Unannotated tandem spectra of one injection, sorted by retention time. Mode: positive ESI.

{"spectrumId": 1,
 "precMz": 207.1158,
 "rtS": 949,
 "peak_mz": [91.051,93.063,95.077,97.058,102.046,103.053,105.069,107.096,109.009,109.076,115.033,116.037,117.057,118.068,119.070,121.023,128.051,129.041,130.054,140.037,145.084,174.057],
 "intensity": [633,286,193,373,255,820,534,211,205,373,180,460,1000,155,317,311,820,484,335,217,205,286]}

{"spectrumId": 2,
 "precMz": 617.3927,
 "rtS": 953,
 "peak_mz": [98.089,107.082,282.155,288.252,305.165,307.196,380.326,397.321,398.342,399.346,517.403,542.331,555.396,582.383,583.386,598.381,599.394,600.404,601.258,601.401,615.374,617.391],
 "intensity": [53,13,14,24,21,16,20,18,154,72,19,17,89,65,41,24,23,46,14,21,44,1000]}

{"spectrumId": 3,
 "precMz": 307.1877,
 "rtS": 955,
 "peak_mz": [93.067,105.067,107.080,110.098,113.095,115.052,118.059,120.040,130.072,132.044,150.048,260.108,261.099,272.197,273.186,280.064,287.076,289.063,290.019,291.194,305.169,307.187],
 "intensity": [11,18,11,11,10,25,16,10,11,11,14,12,24,11,43,32,13,12,17,27,105,1000]}

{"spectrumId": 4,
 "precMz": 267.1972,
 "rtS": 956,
 "peak_mz": [81.062,95.069,97.099,102.042,103.060,107.084,109.099,110.099,111.048,111.129,113.100,116.058,119.087,121.084,123.051,125.092,129.054,135.091,149.077,206.177,251.201,265.131],
 "intensity": [125,290,174,92,138,312,1000,155,135,128,76,82,194,211,105,329,148,105,132,132,115,299]}

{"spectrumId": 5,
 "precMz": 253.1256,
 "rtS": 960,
 "peak_mz": [91.048,94.025,112.037,113.038,207.117],
 "intensity": [49,233,1000,107,78]}

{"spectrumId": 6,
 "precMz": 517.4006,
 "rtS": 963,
 "peak_mz": [105.065,119.075,126.021,128.106,288.080,337.252,344.080,355.262,395.255,462.262,464.275,480.279,481.273,482.285,483.388,484.400,498.292,499.391,500.380,501.398,515.242,517.400],
 "intensity": [82,46,60,97,47,41,33,88,43,75,38,395,209,107,433,57,121,130,36,135,54,1000]}

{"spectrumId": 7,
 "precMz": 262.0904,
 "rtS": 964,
 "peak_mz": [98.005,99.024,113.027,126.036,127.035,262.090],
 "intensity": [53,271,88,1000,129,648]}

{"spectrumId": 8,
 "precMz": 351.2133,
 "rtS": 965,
 "peak_mz": [94.023,108.046,112.032,115.049,121.037,135.118,139.046,140.032,144.083,278.204,279.168,286.114,289.140,289.220,291.185,296.227,315.108,317.215,333.073,333.208,335.211,351.213],
 "intensity": [16,12,33,21,21,13,20,12,14,21,14,12,14,29,13,71,12,18,12,15,26,1000]}

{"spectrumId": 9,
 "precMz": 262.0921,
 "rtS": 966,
 "peak_mz": [97.007,99.023,113.029,126.037,127.038,128.032,262.091],
 "intensity": [43,177,55,1000,104,46,266]}

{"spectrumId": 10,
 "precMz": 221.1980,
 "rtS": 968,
 "peak_mz": [91.051,92.051,93.058,96.053,102.041,104.045,105.005,105.070,106.075,107.054,109.109,117.056,121.074,128.079,129.047,129.122,134.052,135.038,144.074,149.129,167.073,174.061],
 "intensity": [385,342,461,197,359,1000,103,282,863,256,504,291,359,436,239,179,402,385,239,350,453,231]}

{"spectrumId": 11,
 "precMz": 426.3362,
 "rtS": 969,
 "peak_mz": [98.092,364.299,380.331,381.333,426.336],
 "intensity": [80,13,247,80,1000]}

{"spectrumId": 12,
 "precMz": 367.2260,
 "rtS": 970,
 "peak_mz": [91.051,95.078,98.095,104.067,105.070,109.096,117.069,121.067,132.045,158.107,167.083,278.237,301.212,305.250,315.186,319.093,323.161,331.123,331.287,365.174,365.259,367.231],
 "intensity": [344,185,198,189,353,229,203,247,176,273,198,198,225,207,229,181,344,185,194,207,317,1000]}

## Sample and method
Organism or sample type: Bacteria (unidentified marine isolate)
Acquired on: micrOTOF-Q II
Run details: material: bacterial culture extract; method: C18 reverse phase, ESI positive, micrOTOF-Q II; medium: A1 liquid medium; insecticidal activity class: C; extract: ethyl acetate
Project: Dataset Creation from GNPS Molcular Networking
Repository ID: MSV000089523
